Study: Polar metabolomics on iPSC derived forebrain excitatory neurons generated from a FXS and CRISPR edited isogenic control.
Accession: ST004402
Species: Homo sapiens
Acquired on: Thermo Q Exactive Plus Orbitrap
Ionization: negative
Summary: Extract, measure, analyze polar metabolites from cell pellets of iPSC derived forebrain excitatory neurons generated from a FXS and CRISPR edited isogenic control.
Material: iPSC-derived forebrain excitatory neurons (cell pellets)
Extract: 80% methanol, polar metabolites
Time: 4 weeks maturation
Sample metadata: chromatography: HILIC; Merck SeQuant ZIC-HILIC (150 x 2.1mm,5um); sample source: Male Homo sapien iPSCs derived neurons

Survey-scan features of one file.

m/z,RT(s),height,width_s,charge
143.070,7,3.4e4,6,-
185.154,12,4.0e4,36,-
132.867,14,5.2e4,23,-
188.082,17,4.0e4,36,-
117.020,18,1.4e5,6,-
217.084,18,4.8e4,16,-
80.010,18,4.6e4,36,-
157.086,18,4.5e4,38,-
93.027,18,4.5e4,6,-
164.057,18,4.3e4,15,-
186.041,18,3.8e4,10,-
178.081,18,3.7e4,6,-
192.066,21,3.8e4,19,-
219.175,21,3.4e4,7,-
175.025,23,3.9e4,13,-
123.901,23,3.6e4,15,-
133.991,23,3.5e4,25,-
206.068,23,3.4e4,16,-
106.043,24,6.0e4,10,-
215.068,24,4.5e4,15,-
201.041,24,3.8e4,9,-
117.020,25,1.3e5,7,-
192.088,25,4.0e4,29,-
76.987,25,3.6e4,7,-
147.075,25,3.6e4,10,-
186.066,25,3.5e4,10,-
83.032,27,3.8e4,7,-
99.925,27,3.8e4,9,-
139.006,28,5.1e4,47,-
117.019,30,1.3e5,4,-
71.012,30,4.2e4,28,-
143.070,30,4.2e4,42,-
110.071,31,3.6e4,15,-
124.059,34,4.1e4,6,-
141.030,34,3.9e4,12,-
199.098,34,3.9e4,32,-
176.065,34,3.8e4,13,-
123.038,34,3.7e4,19,-
109.003,36,4.3e4,9,-
76.987,36,4.0e4,6,-
